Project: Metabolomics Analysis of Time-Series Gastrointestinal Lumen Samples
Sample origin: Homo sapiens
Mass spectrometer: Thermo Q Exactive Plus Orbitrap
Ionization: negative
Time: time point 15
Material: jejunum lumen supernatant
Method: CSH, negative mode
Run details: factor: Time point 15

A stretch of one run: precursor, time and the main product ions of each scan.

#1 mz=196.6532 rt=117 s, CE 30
{107.4352 = 96, 151.8823 = 100, 166.8675 = 100}

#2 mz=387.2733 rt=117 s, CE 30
{86.3641 = 80, 243.8423 = 95, 271.9348 = 100, 330.4194 = 93}

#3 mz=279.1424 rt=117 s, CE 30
{279.1408 = 1, 279.1564 = 1, 279.2317 = 100, 279.3023 = 1}

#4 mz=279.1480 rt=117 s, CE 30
{279.1584 = 1, 279.2316 = 100, 279.3234 = 1}

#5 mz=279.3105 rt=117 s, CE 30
{279.2316 = 100, 279.3056 = 1}

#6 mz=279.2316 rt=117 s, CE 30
{279.1596 = 1, 279.2317 = 100, 279.3066 = 1, 279.3211 = 1}

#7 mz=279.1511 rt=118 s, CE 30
{279.1572 = 1, 279.2316 = 100, 279.3267 = 1}

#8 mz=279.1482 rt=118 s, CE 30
{261.2217 = 100}

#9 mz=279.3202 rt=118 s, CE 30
{279.1366 = 1, 279.2317 = 100, 279.3059 = 1}

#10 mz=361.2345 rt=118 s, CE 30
{279.2048 = 1, 279.2317 = 100, 361.2345 = 15}

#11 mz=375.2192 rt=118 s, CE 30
{279.2316 = 100}

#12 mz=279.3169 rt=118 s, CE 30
{279.1590 = 1, 279.2317 = 100, 279.3060 = 1, 279.3219 = 1}
